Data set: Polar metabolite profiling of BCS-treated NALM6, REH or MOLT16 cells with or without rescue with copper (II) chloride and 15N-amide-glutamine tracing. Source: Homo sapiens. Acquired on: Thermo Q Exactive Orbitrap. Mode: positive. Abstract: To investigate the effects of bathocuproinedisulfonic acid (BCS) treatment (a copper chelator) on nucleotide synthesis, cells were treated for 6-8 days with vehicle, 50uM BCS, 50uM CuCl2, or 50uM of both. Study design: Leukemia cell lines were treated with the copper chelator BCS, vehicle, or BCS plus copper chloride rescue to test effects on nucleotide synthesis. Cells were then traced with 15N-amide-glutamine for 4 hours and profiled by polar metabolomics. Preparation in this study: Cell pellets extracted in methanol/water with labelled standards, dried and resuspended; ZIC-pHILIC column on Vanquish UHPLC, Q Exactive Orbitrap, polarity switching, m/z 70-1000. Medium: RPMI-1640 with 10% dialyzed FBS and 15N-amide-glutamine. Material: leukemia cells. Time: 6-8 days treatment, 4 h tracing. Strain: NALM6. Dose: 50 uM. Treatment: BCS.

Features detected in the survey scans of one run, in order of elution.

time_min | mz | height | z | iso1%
18.96 | 266.172 | 2.7e5 | - | -
18.96 | 105.042 | 2.6e5 | - | -
18.96 | 115.123 | 2.3e5 | - | -
18.96 | 234.896 | 2.0e5 | - | -
18.96 | 128.933 | 1.9e5 | - | -
18.99 | 128.946 | 7.2e5 | - | -
18.99 | 128.944 | 6.5e5 | - | -
18.99 | 970.742 | 4.9e5 | - | -
18.99 | 549.870 | 4.9e5 | 1 | 57
18.99 | 740.782 | 4.7e5 | - | -
18.99 | 711.752 | 4.4e5 | - | -
18.99 | 721.774 | 3.5e5 | - | -
18.99 | 739.310 | 3.5e5 | - | -
18.99 | 972.716 | 3.3e5 | - | -
18.99 | 843.296 | 3.1e5 | - | -
18.99 | 638.794 | 3.0e5 | - | -
18.99 | 927.286 | 2.6e5 | - | -
18.99 | 275.030 | 2.0e5 | - | -
18.99 | 88.022 | 1.9e5 | - | -
19.01 | 656.800 | 6.8e5 | - | -
19.01 | 572.806 | 6.8e5 | - | -
19.01 | 559.854 | 6.1e5 | - | -
19.01 | 823.793 | 5.8e5 | - | -
19.01 | 128.969 | 5.6e5 | - | -
19.01 | 320.903 | 5.3e5 | - | -
19.01 | 854.789 | 4.7e5 | - | -
19.01 | 824.762 | 4.3e5 | - | -
19.01 | 168.953 | 3.9e5 | - | -
19.01 | 488.869 | 3.8e5 | - | -
19.01 | 770.808 | 3.8e5 | - | -
19.01 | 72.758 | 3.8e5 | - | -
19.01 | 340.898 | 3.7e5 | - | -
19.01 | 728.318 | 3.7e5 | 2 | 103
19.01 | 510.851 | 3.4e5 | - | -
19.01 | 634.847 | 3.1e5 | - | -
19.01 | 393.862 | 3.1e5 | - | -
19.01 | 70.754 | 3.1e5 | - | -
19.01 | 208.933 | 2.6e5 | - | -
19.01 | 79.646 | 2.5e5 | - | -
19.01 | 949.262 | 2.5e5 | - | -
19.01 | 82.089 | 2.4e5 | - | -
19.01 | 500.330 | 2.3e5 | - | -
19.01 | 235.012 | 2.1e5 | - | -
19.03 | 946.787 | 8.0e5 | - | -
19.03 | 435.854 | 7.0e5 | - | -
19.03 | 739.812 | 6.1e5 | 1 | 37
19.03 | 398.883 | 6.1e5 | - | -
19.03 | 699.792 | 5.7e5 | 1 | 58
19.03 | 855.759 | 5.5e5 | - | -
19.03 | 624.327 | 3.5e5 | - | -
19.03 | 381.902 | 3.5e5 | - | -
19.03 | 834.283 | 3.4e5 | - | -
19.03 | 606.294 | 3.4e5 | - | -
19.03 | 158.097 | 3.4e5 | - | -
19.03 | 686.826 | 3.0e5 | - | -
19.03 | 980.263 | 2.9e5 | - | -
19.03 | 689.769 | 2.7e5 | - | -
19.03 | 317.915 | 2.7e5 | - | -
19.03 | 759.315 | 2.6e5 | - | -
19.03 | 633.346 | 2.5e5 | - | -
19.03 | 91.421 | 2.0e5 | - | -
19.06 | 802.780 | 7.6e5 | - | -
19.06 | 413.859 | 6.9e5 | - | -
19.06 | 528.856 | 6.4e5 | - | -
19.06 | 862.806 | 5.9e5 | - | -
19.06 | 655.328 | 5.9e5 | - | -
19.06 | 477.846 | 5.8e5 | - | -
19.06 | 667.791 | 5.0e5 | - | -
19.06 | 781.298 | 4.7e5 | - | -
19.06 | 939.747 | 4.5e5 | - | -
19.06 | 644.338 | 4.3e5 | 2 | 86
19.06 | 169.980 | 4.1e5 | - | -
19.06 | 75.200 | 3.6e5 | - | -
19.06 | 907.273 | 3.5e5 | 2 | 170
19.06 | 594.832 | 2.9e5 | - | -
19.06 | 398.839 | 2.4e5 | - | -
19.06 | 765.735 | 2.3e5 | - | -
19.06 | 70.315 | 2.1e5 | - | -
19.06 | 635.319 | 2.1e5 | - | -
19.06 | 88.978 | 2.0e5 | - | -
19.06 | 571.346 | 2.0e5 | - | -
19.06 | 784.733 | 1.9e5 | - | -
19.06 | 486.889 | 1.6e5 | - | -
19.06 | 80.085 | 1.6e5 | - | -
19.06 | 107.641 | 1.4e5 | - | -
19.08 | 866.754 | 8.4e5 | - | -
19.08 | 910.719 | 8.0e5 | - | -
19.08 | 687.797 | 7.1e5 | - | -
19.08 | 813.772 | 7.1e5 | - | -
19.08 | 497.856 | 7.0e5 | - | -
19.08 | 979.763 | 7.0e5 | - | -
19.08 | 886.759 | 6.7e5 | - | -
19.08 | 709.779 | 6.5e5 | - | -
19.08 | 84.964 | 6.5e5 | - | -
19.08 | 870.696 | 5.4e5 | - | -
19.08 | 823.292 | 5.3e5 | - | -
19.08 | 82.026 | 4.9e5 | - | -
19.08 | 792.290 | 4.9e5 | - | -
19.08 | 413.265 | 4.7e5 | - | -
19.08 | 356.912 | 3.9e5 | - | -
19.08 | 865.280 | 3.9e5 | 2 | 85
19.08 | 613.336 | 3.6e5 | - | -
19.08 | 422.884 | 3.4e5 | - | -
19.08 | 981.736 | 2.9e5 | - | -
19.08 | 70.754 | 2.8e5 | - | -
19.08 | 73.196 | 2.6e5 | - | -
19.08 | 604.321 | 2.5e5 | - | -
19.08 | 418.960 | 2.5e5 | - | -
19.08 | 896.783 | 2.3e5 | - | -
19.08 | 302.904 | 2.3e5 | - | -
19.08 | 688.298 | 2.2e5 | - | -
19.08 | 484.895 | 2.1e5 | - | -
19.08 | 357.907 | 1.8e5 | - | -
19.08 | 86.974 | 1.4e5 | - | -
19.08 | 77.204 | 1.3e5 | - | -
19.11 | 686.326 | 7.6e5 | - | -
19.11 | 959.752 | 7.6e5 | - | -
19.11 | 932.701 | 7.5e5 | - | -
19.11 | 771.778 | 6.9e5 | - | -
19.11 | 466.855 | 6.4e5 | - | -
19.11 | 678.764 | 5.2e5 | - | -
19.11 | 697.317 | 5.0e5 | 2 | 53
19.11 | 663.845 | 4.7e5 | - | -
19.11 | 888.734 | 4.6e5 | - | -
19.11 | 897.752 | 4.5e5 | - | -
19.11 | 104.008 | 4.4e5 | - | -
19.11 | 770.307 | 4.0e5 | - | -
19.11 | 72.758 | 4.0e5 | - | -
19.11 | 876.272 | 3.9e5 | - | -
19.11 | 70.315 | 3.7e5 | - | -
19.11 | 311.218 | 3.6e5 | - | -
19.11 | 332.868 | 3.4e5 | - | -
19.11 | 77.643 | 2.9e5 | - | -
19.11 | 976.662 | 2.9e5 | - | -
19.11 | 773.751 | 2.7e5 | - | -
19.11 | 845.268 | 2.7e5 | - | -
19.11 | 209.973 | 2.7e5 | - | -
19.11 | 700.764 | 2.4e5 | - | -
19.11 | 824.796 | 2.3e5 | - | -
19.11 | 89.107 | 2.0e5 | - | -
19.11 | 85.219 | 1.8e5 | - | -
19.11 | 84.532 | 1.7e5 | - | -
19.13 | 488.841 | 7.9e5 | - | -
19.13 | 590.855 | 7.2e5 | - | -
19.13 | 404.885 | 5.7e5 | - | -
19.13 | 442.900 | 5.1e5 | - | -
19.13 | 666.320 | 4.1e5 | - | -
19.13 | 113.107 | 4.1e5 | - | -
19.13 | 705.834 | 4.0e5 | - | -
19.13 | 677.307 | 3.8e5 | - | -
19.13 | 316.919 | 3.2e5 | - | -
19.13 | 79.647 | 3.1e5 | - | -
19.13 | 593.330 | 3.1e5 | - | -
19.13 | 994.701 | 2.9e5 | - | -
19.13 | 602.349 | 2.9e5 | - | -
19.13 | 193.131 | 2.7e5 | - | -
19.13 | 941.713 | 2.4e5 | - | -
19.13 | 82.089 | 2.2e5 | - | -
19.13 | 274.788 | 2.1e5 | - | -
19.13 | 100.752 | 1.9e5 | - | -
19.13 | 877.742 | 1.7e5 | - | -
19.16 | 593.831 | 7.3e5 | - | -
19.16 | 848.713 | 7.0e5 | - | -
19.16 | 128.963 | 5.8e5 | - | -
19.16 | 751.767 | 3.7e5 | - | -
19.16 | 929.757 | 3.5e5 | - | -
19.16 | 896.282 | 3.2e5 | - | -
19.16 | 938.276 | 3.1e5 | - | -
19.16 | 801.309 | 2.9e5 | - | -
19.16 | 73.196 | 2.4e5 | - | -
19.16 | 835.755 | 2.3e5 | - | -
19.16 | 315.935 | 1.9e5 | - | -
19.18 | 509.850 | 6.7e5 | - | -
19.18 | 170.950 | 6.2e5 | - | -
19.18 | 292.875 | 4.2e5 | - | -
19.18 | 572.850 | 4.1e5 | - | -
19.18 | 168.939 | 4.1e5 | - | -
19.18 | 793.760 | 3.1e5 | - | -
19.18 | 761.289 | 2.2e5 | - | -
19.18 | 803.281 | 1.6e5 | - | -
19.20 | 526.832 | 4.8e5 | - | -
19.20 | 616.811 | 4.0e5 | - | -
19.20 | 889.741 | 3.1e5 | - | -
19.20 | 762.760 | 2.7e5 | - | -
19.20 | 885.289 | 2.6e5 | - | -
19.20 | 509.348 | 1.9e5 | - | -
19.20 | 782.735 | 1.5e5 | - | -
19.23 | 675.334 | 4.2e5 | - | -
19.23 | 708.308 | 2.8e5 | - | -
19.23 | 98.310 | 1.9e5 | - | -
19.25 | 234.930 | 7.6e5 | - | -
19.25 | 274.925 | 6.2e5 | - | -
19.25 | 286.927 | 2.5e5 | - | -
19.25 | 288.195 | 1.6e5 | - | -
19.25 | 750.297 | 1.5e5 | - | -
19.25 | 202.922 | 1.3e5 | - | -
19.25 | 72.081 | 1.0e5 | - | -
19.30 | 168.953 | 3.1e5 | - | -
19.30 | 150.027 | 1.9e5 | - | -
19.30 | 250.948 | 1.8e5 | - | -
19.30 | 89.071 | 1.1e5 | - | -
19.32 | 171.113 | 2.4e5 | - | -
19.32 | 88.022 | 2.2e5 | - | -
19.32 | 266.172 | 2.1e5 | - | -
19.32 | 237.163 | 1.8e5 | - | -
19.32 | 261.130 | 1.5e5 | - | -
19.32 | 212.165 | 1.4e5 | - | -
19.32 | 226.937 | 1.3e5 | - | -
19.32 | 186.912 | 1.1e5 | - | -
19.32 | 149.060 | 1.1e5 | - | -
19.35 | 139.123 | 2.4e5 | - | -
19.35 | 466.855 | 2.1e5 | - | -
19.35 | 195.123 | 1.6e5 | - | -
19.35 | 447.346 | 1.3e5 | - | -
19.35 | 961.726 | 1.2e5 | - | -
19.35 | 217.105 | 1.1e5 | - | -
19.35 | 87.092 | 9.9e4 | - | -
19.37 | 896.282 | 1.4e5 | - | -
19.37 | 296.130 | 1.3e5 | - | -
19.37 | 148.061 | 1.3e5 | - | -
19.37 | 242.175 | 1.2e5 | - | -
19.37 | 876.272 | 1.1e5 | - | -
19.40 | 180.964 | 3.4e5 | - | -
19.40 | 133.080 | 3.0e5 | - | -
19.40 | 228.195 | 1.9e5 | - | -
19.40 | 186.944 | 1.7e5 | - | -
19.40 | 711.753 | 1.4e5 | - | -
19.40 | 972.716 | 1.3e5 | - | -
19.40 | 425.286 | 6.7e4 | - | -
19.42 | 199.144 | 1.7e5 | - | -
19.42 | 960.255 | 1.6e5 | - | -
19.42 | 144.982 | 1.5e5 | - | -
19.42 | 162.954 | 1.2e5 | - | -
19.42 | 120.972 | 7.9e4 | - | -
19.42 | 280.136 | 7.4e4 | - | -
19.42 | 215.125 | 6.8e4 | - | -
19.45 | 292.907 | 8.5e4 | - | -
19.45 | 219.174 | 7.5e4 | - | -
19.47 | 135.081 | 7.6e5 | 1 | 13
19.47 | 170.097 | 2.0e5 | - | -
19.47 | 214.090 | 2.0e5 | - | -
19.47 | 163.133 | 1.8e5 | - | -
19.47 | 213.160 | 1.7e5 | - | -
19.47 | 184.181 | 1.2e5 | - | -
19.47 | 678.765 | 1.2e5 | - | -
19.47 | 120.089 | 8.4e4 | - | -
19.47 | 118.065 | 8.1e4 | - | -
19.49 | 140.972 | 3.9e5 | - | -
19.49 | 244.190 | 2.7e5 | - | -
19.49 | 329.004 | 1.8e5 | - | -
19.49 | 420.331 | 1.4e5 | - | -
19.49 | 157.134 | 1.3e5 | - | -
19.49 | 393.289 | 9.1e4 | - | -
19.49 | 111.055 | 7.4e4 | - | -
19.49 | 163.039 | 7.0e4 | - | -
19.49 | 279.092 | 6.8e4 | - | -
19.49 | 100.076 | 6.7e4 | - | -
19.49 | 159.149 | 6.6e4 | - | -
19.52 | 205.086 | 1.1e5 | - | -
19.52 | 280.161 | 7.9e4 | - | -
19.52 | 227.183 | 7.4e4 | - | -
19.52 | 198.149 | 7.4e4 | - | -
19.52 | 104.071 | 6.7e4 | - | -
19.54 | 174.128 | 2.9e5 | - | -
19.54 | 158.154 | 2.2e5 | - | -
19.54 | 872.766 | 6.8e4 | - | -
19.57 | 116.071 | 9.8e4 | - | -
19.57 | 819.786 | 9.0e4 | - | -
19.57 | 631.812 | 8.2e4 | - | -
19.57 | 613.777 | 7.5e4 | - | -
19.57 | 788.784 | 7.2e4 | - | -
19.59 | 327.007 | 2.1e5 | - | -
19.59 | 777.794 | 1.2e5 | - | -
19.59 | 662.814 | 1.1e5 | - | -
19.59 | 651.822 | 8.8e4 | - | -
19.59 | 903.769 | 8.8e4 | - | -
19.59 | 914.759 | 8.1e4 | - | -
19.59 | 673.802 | 6.9e4 | - | -
19.59 | 735.805 | 6.7e4 | - | -
19.62 | 608.803 | 1.7e5 | - | -
19.62 | 586.820 | 1.6e5 | - | -
19.62 | 399.249 | 1.6e5 | - | -
19.62 | 714.763 | 1.3e5 | - | -
19.62 | 276.195 | 1.3e5 | - | -
19.62 | 652.765 | 1.2e5 | - | -
19.62 | 754.778 | 1.2e5 | - | -
19.62 | 922.748 | 1.0e5 | - | -
19.62 | 838.760 | 1.0e5 | - | -
19.62 | 816.783 | 9.5e4 | - | -
19.62 | 900.765 | 7.5e4 | - | -
19.62 | 798.745 | 7.4e4 | - | -
19.62 | 820.730 | 7.2e4 | - | -
19.62 | 138.092 | 7.1e4 | - | -
19.62 | 189.196 | 6.8e4 | - | -
19.64 | 462.820 | 7.3e5 | - | -
19.64 | 502.813 | 3.5e5 | - | -
19.64 | 568.783 | 3.4e5 | - | -
19.64 | 440.837 | 2.4e5 | - | -
19.64 | 670.802 | 2.0e5 | - | -
19.64 | 524.821 | 2.0e5 | - | -
19.64 | 502.839 | 1.9e5 | - | -
19.64 | 115.123 | 1.8e5 | - | -
19.64 | 608.777 | 1.7e5 | - | -
19.64 | 692.780 | 1.7e5 | - | -
19.64 | 546.804 | 1.7e5 | - | -
19.64 | 480.856 | 1.5e5 | - | -
19.64 | 648.819 | 1.5e5 | - | -
19.64 | 564.837 | 1.4e5 | - | -
19.64 | 630.782 | 1.4e5 | - | -
19.64 | 674.742 | 1.4e5 | - | -
19.64 | 732.801 | 1.4e5 | - | -
19.64 | 144.921 | 9.6e4 | - | -
19.64 | 330.875 | 8.6e4 | - | -
19.64 | 313.142 | 8.2e4 | - | -
19.64 | 736.747 | 8.0e4 | - | -
19.67 | 334.873 | 4.3e5 | - | -
19.67 | 418.855 | 2.9e5 | - | -
19.67 | 224.912 | 2.0e5 | - | -
19.67 | 163.112 | 1.9e5 | - | -
19.67 | 542.858 | 1.4e5 | - | -
19.67 | 396.873 | 1.4e5 | - | -
19.67 | 690.717 | 1.2e5 | - | -
19.67 | 186.918 | 1.1e5 | - | -
19.67 | 770.753 | 1.0e5 | - | -
19.67 | 562.775 | 1.0e5 | - | -
19.67 | 668.739 | 9.8e4 | - | -
19.67 | 164.067 | 9.7e4 | - | -
19.67 | 730.738 | 8.9e4 | - | -
19.67 | 708.755 | 8.4e4 | - | -
19.67 | 130.050 | 7.8e4 | - | -
19.69 | 584.757 | 2.4e5 | - | -
19.69 | 518.787 | 2.3e5 | - | -
19.69 | 312.891 | 1.9e5 | - | -
19.69 | 268.901 | 1.5e5 | - | -
19.69 | 686.772 | 1.4e5 | - | -
19.69 | 144.934 | 1.3e5 | - | -
19.69 | 228.909 | 1.3e5 | - | -
19.69 | 172.133 | 1.2e5 | - | -
19.69 | 664.793 | 1.2e5 | - | -
19.69 | 624.773 | 1.2e5 | - | -
19.69 | 540.796 | 1.1e5 | - | -
19.69 | 558.829 | 1.0e5 | - | -
19.69 | 624.747 | 1.0e5 | - | -
19.69 | 706.692 | 8.7e4 | - | -
19.69 | 139.018 | 6.9e4 | - | -
19.72 | 412.821 | 6.4e5 | - | -
19.72 | 478.793 | 4.8e5 | - | -
19.72 | 434.829 | 1.7e5 | - | -
19.72 | 456.812 | 1.5e5 | - | -
19.72 | 600.732 | 1.5e5 | - | -
19.72 | 518.813 | 1.4e5 | - | -
19.72 | 602.795 | 1.2e5 | - | -
19.72 | 646.757 | 1.0e5 | - | -
19.72 | 724.729 | 9.9e4 | - | -
19.72 | 578.750 | 9.2e4 | - | -
19.72 | 580.812 | 9.0e4 | - | -
19.72 | 135.102 | 8.6e4 | - | -
19.72 | 414.819 | 8.0e4 | - | -
19.72 | 786.728 | 7.2e4 | - | -
19.72 | 746.714 | 6.9e4 | - | -
19.74 | 494.768 | 3.7e5 | - | -
19.74 | 350.847 | 2.6e5 | - | -
19.74 | 144.922 | 1.4e5 | - | -
19.74 | 496.831 | 1.4e5 | - | -
19.74 | 328.865 | 1.4e5 | - | -
19.74 | 144.923 | 1.4e5 | - | -
19.74 | 616.703 | 1.3e5 | - | -
19.74 | 534.762 | 1.3e5 | - | -
19.74 | 702.747 | 1.2e5 | - | -
19.74 | 662.731 | 1.2e5 | - | -
19.74 | 640.748 | 1.1e5 | - | -
19.74 | 680.763 | 1.1e5 | - | -
19.74 | 374.826 | 1.0e5 | - | -
19.74 | 496.766 | 8.0e4 | - | -
19.74 | 556.767 | 8.0e4 | - | -
19.74 | 684.710 | 7.2e4 | - | -
19.74 | 240.886 | 6.8e4 | - | -
19.77 | 428.795 | 4.4e5 | - | -
19.77 | 472.786 | 1.5e5 | - | -
19.77 | 512.805 | 1.3e5 | - | -
19.77 | 596.787 | 1.1e5 | - | -
19.77 | 718.721 | 1.0e5 | - | -
19.77 | 534.787 | 1.0e5 | - | -
19.77 | 430.793 | 9.7e4 | - | -
19.77 | 190.050 | 8.9e4 | - | -
19.77 | 128.107 | 8.6e4 | - | -
19.77 | 618.765 | 8.1e4 | - | -
19.77 | 780.720 | 7.8e4 | - | -
19.77 | 740.704 | 6.8e4 | - | -
19.77 | 678.702 | 6.8e4 | - | -
19.80 | 388.803 | 6.3e5 | - | -
19.80 | 212.095 | 5.6e5 | - | -
19.80 | 80.954 | 2.2e5 | - | -
19.80 | 202.892 | 2.1e5 | - | -
19.80 | 390.800 | 1.2e5 | - | -
19.80 | 123.040 | 1.2e5 | - | -
19.80 | 574.804 | 1.2e5 | - | -
19.80 | 634.739 | 1.2e5 | - | -
19.80 | 550.736 | 1.1e5 | - | -
19.80 | 696.738 | 1.1e5 | - | -
